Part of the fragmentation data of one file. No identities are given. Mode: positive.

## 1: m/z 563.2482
strong (>30%): 547.217 548.219 563.248
medium (5-30%): 179.088 192.096 342.149 343.152 369.136 549.217

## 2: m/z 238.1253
strong (>30%): 120.081
medium (5-30%): 121.084 146.063 148.112 222.094 238.125

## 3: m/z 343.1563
strong (>30%): 327.126 343.156
medium (5-30%): 328.127 329.124

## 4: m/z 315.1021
strong (>30%): 100.058 116.089
medium (5-30%): 114.073 299.071 315.102
weak (<5%): 101.059 115.080 144.120

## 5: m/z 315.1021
strong (>30%): 188.128 299.071 315.102
medium (5-30%): 100.058 114.073 116.089 189.130 300.072
weak (<5%): 172.097 190.126

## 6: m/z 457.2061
strong (>30%): 281.102 355.157 369.172 443.191 444.193
medium (5-30%): 147.065 205.107 207.083 282.104 356.158 370.174 445.190
weak (<5%): 191.052 353.141 397.203

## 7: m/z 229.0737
strong (>30%): 103.058 140.032
medium (5-30%): 184.040 214.051
weak (<5%): 128.032

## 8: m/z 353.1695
strong (>30%): 192.084 208.115
medium (5-30%): 146.063 174.094 193.086 209.117
weak (<5%): 236.146

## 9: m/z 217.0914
strong (>30%): 202.068 217.091
medium (5-30%): 172.021
weak (<5%): 89.038 101.035 115.054 116.049 128.049 186.037 190.081 203.070 204.066

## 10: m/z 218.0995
strong (>30%): 218.099
medium (5-30%): 202.068

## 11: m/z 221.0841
strong (>30%): 189.093 221.084
medium (5-30%): 175.041 188.097 190.094
weak (<5%): 133.013 191.090 207.032

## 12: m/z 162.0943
strong (>30%): 118.032 146.063 162.094
medium (5-30%): 103.057 116.052 147.065
weak (<5%): 119.088

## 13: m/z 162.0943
strong (>30%): 117.037 162.094
medium (5-30%): 118.037 119.089 133.068 146.063

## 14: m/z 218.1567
strong (>30%): 202.126 218.157
medium (5-30%): 128.107 146.063 188.110 203.128
weak (<5%): 216.141

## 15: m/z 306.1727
strong (>30%): 174.113 290.142
medium (5-30%): 102.073 175.114 176.110 205.107 248.131 291.143
weak (<5%): 147.065

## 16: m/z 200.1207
strong (>30%): 86.060 115.068 142.068 184.090
medium (5-30%): 99.037 114.091 126.091 128.081 143.100 158.099 183.094 200.121
weak (<5%): 117.072

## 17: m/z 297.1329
strong (>30%): 179.088
medium (5-30%): 180.091 207.120 219.120 281.102 297.133

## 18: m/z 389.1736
strong (>30%): 373.142 389.174
medium (5-30%): 156.084 230.102 299.123 374.144 375.141

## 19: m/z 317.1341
strong (>30%): 227.084 301.103 317.134
medium (5-30%): 85.048 228.085 302.104
weak (<5%): 112.076 116.052 117.036 158.062 226.076 303.101

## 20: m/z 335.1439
strong (>30%): 156.083 202.089 319.113
medium (5-30%): 127.050 155.045 157.086 174.094 200.073 217.100 229.064 245.094 290.123 292.138 318.117 320.115 335.144
weak (<5%): 158.079 203.091

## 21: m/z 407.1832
strong (>30%): 174.094 202.089 292.139 301.103
medium (5-30%): 116.052 274.128 276.107 293.140 294.137 302.104 391.152 392.154
weak (<5%): 117.049

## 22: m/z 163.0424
strong (>30%): 91.058 147.011 163.042
medium (5-30%): 117.037 119.089
weak (<5%): 92.058 117.073 131.089 148.012

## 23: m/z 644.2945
strong (>30%): 628.264 629.266 644.294
medium (5-30%): 147.065 296.135 324.130 630.263 631.263
weak (<5%): 103.057 129.073 280.104

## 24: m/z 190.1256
strong (>30%): 174.094 190.126
medium (5-30%): 100.076 175.096

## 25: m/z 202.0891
strong (>30%): 202.089
medium (5-30%): 186.058
weak (<5%): 85.048 98.060 112.075 116.070 124.075 130.049 157.092 158.063 187.060

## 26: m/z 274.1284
strong (>30%): 156.084 230.102 258.097 274.128
medium (5-30%): 231.104 232.100 259.099
weak (<5%): 157.086

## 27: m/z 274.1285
strong (>30%): 156.084 230.102 258.097 274.129
medium (5-30%): 231.104 232.100 259.099
weak (<5%): 157.086

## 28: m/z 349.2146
strong (>30%): 174.113 188.110 244.118
medium (5-30%): 142.104 169.115 172.079 186.094 189.112 216.141 243.134 245.120 333.184 349.215
weak (<5%): 175.114 228.141 246.116

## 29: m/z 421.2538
strong (>30%): 142.104 405.223
medium (5-30%): 102.073 128.089 143.106 147.083 169.115 174.113 200.092 200.128 260.149 315.173 406.225 407.222 421.254
weak (<5%): 170.099 176.092 244.118

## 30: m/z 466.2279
strong (>30%): 103.058 131.076 288.145
medium (5-30%): 108.045 116.053 117.037 132.078 144.084 147.066 170.100 198.095 231.087 272.113 289.147 362.164 452.214
weak (<5%): 378.195 453.215

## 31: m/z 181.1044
strong (>30%): 165.073 181.104
medium (5-30%): 166.076 179.089

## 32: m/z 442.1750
strong (>30%): 136.062 164.093 442.175
medium (5-30%): 129.073 164.056 169.067 175.060 188.068 217.071 307.120 426.143
weak (<5%): 176.093 427.145

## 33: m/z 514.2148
strong (>30%): 236.096 498.184 514.215
medium (5-30%): 169.068 175.060 188.068 208.101 217.071 236.131 466.211 499.185 500.182

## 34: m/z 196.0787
strong (>30%): 106.029 180.047 196.079
medium (5-30%): 181.049

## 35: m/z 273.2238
strong (>30%): 117.036 183.174 257.193 271.208 273.224
medium (5-30%): 85.101 95.085 97.101 109.101 129.036 163.148 167.143 181.158 184.177 258.195
weak (<5%): 149.132 165.164

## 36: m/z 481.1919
strong (>30%): 273.097 363.147 375.110 465.161 466.162
medium (5-30%): 147.065 274.099 301.091 347.115 364.148 376.112 419.173 467.160 481.192
weak (<5%): 365.145

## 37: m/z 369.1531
strong (>30%): 279.104 353.123 369.153
medium (5-30%): 280.106 307.135 354.125 355.122
weak (<5%): 281.104

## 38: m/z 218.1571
strong (>30%): 202.126 218.157
medium (5-30%): 128.107 146.063 188.110 203.127
weak (<5%): 216.142

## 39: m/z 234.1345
strong (>30%): 116.089 144.084 190.108 218.103 234.135
medium (5-30%): 117.091 145.086 147.084 172.115 191.109 219.104

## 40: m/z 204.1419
strong (>30%): 188.111 204.142
medium (5-30%): 114.092 130.105 174.095 189.113
weak (<5%): 202.126

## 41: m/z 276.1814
strong (>30%): 158.136 186.131 232.155 260.150 276.181
medium (5-30%): 86.097 147.084 159.139 170.100 191.092 214.162 218.103 233.157 261.152
weak (<5%): 159.084 262.148 274.166

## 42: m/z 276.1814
strong (>30%): 158.136 186.131 232.155 260.150 276.181
medium (5-30%): 86.097 147.084 159.138 170.100 191.092 214.162 218.103 233.156 261.151
weak (<5%): 159.084 274.166

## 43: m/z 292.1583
strong (>30%): 174.113 248.132 276.127 292.158
medium (5-30%): 102.074 147.066 172.098 175.114 176.110 202.108 249.133 250.130 277.128 278.125
weak (<5%): 177.076

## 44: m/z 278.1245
strong (>30%): 160.079 278.124
medium (5-30%): 117.037 130.032 146.064 161.081 188.074 234.097 245.066 262.093
weak (<5%): 116.089 174.095 202.071

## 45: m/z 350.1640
strong (>30%): 202.072 205.108 218.103 232.119 334.133 350.164
medium (5-30%): 117.037 146.063 147.066 160.079 161.099 174.095 203.073 206.109 219.104 233.120 306.138 335.134

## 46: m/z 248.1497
strong (>30%): 130.105 158.100 204.124 232.118
medium (5-30%): 131.106 233.120 246.134 248.150
weak (<5%): 147.066 159.101 205.125

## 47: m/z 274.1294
strong (>30%): 156.084 230.103 258.098 274.129
medium (5-30%): 129.037 202.090 231.105 232.101 259.100
weak (<5%): 157.086

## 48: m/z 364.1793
strong (>30%): 246.134 274.130 348.148 364.179
medium (5-30%): 129.037 147.066 147.083 156.084 230.103 247.135 258.098 275.131 276.127 302.160 320.153 346.169 349.149 350.146

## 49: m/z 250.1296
strong (>30%): 116.053 132.084 250.130
medium (5-30%): 133.086 144.048 160.079 160.115 188.111 206.103 234.098
weak (<5%): 117.054

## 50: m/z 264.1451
strong (>30%): 130.069 146.100 174.095 248.114 264.145
medium (5-30%): 117.073 130.104 132.048 147.069 147.102 158.063 159.149 175.097 202.126 219.111 220.119 249.115
weak (<5%): 131.070

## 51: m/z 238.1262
strong (>30%): 120.081
medium (5-30%): 121.084 146.063 148.112 222.095 238.126

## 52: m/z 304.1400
strong (>30%): 186.095 288.109
medium (5-30%): 114.055 142.105 187.097 244.119 289.110 304.140

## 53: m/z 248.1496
strong (>30%): 130.105 158.100 204.124 232.119
medium (5-30%): 131.106 147.066 159.102 204.099 205.125 233.120 246.134 248.150
weak (<5%): 86.060

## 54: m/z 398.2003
strong (>30%): 218.103 382.169 398.200
medium (5-30%): 100.058 147.084 179.089 208.116 219.105 220.101 280.155 308.150 354.174 383.170 384.169
weak (<5%): 265.108 310.129 336.181 355.175

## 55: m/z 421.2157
strong (>30%): 202.105
medium (5-30%): 203.108 204.102 218.103 230.136 291.150 332.150 405.185 421.216
weak (<5%): 130.065 406.186

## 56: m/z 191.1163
strong (>30%): 147.083 160.098 177.094 178.091 191.116
medium (5-30%): 86.042 89.042 146.046 148.079 161.099 176.178
weak (<5%): 100.004 130.051 162.095 175.112

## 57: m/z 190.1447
strong (>30%): 174.113
medium (5-30%): 144.121 158.136 175.115
weak (<5%): 130.105

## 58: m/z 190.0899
strong (>30%): 100.040 174.059 190.090
medium (5-30%): 131.089 175.060
weak (<5%): 89.042

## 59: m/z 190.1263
strong (>30%): 174.095 190.126
medium (5-30%): 100.076 175.097

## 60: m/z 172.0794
strong (>30%): 156.048 172.079
medium (5-30%): 154.069 157.050
weak (<5%): 91.058 100.039 130.123
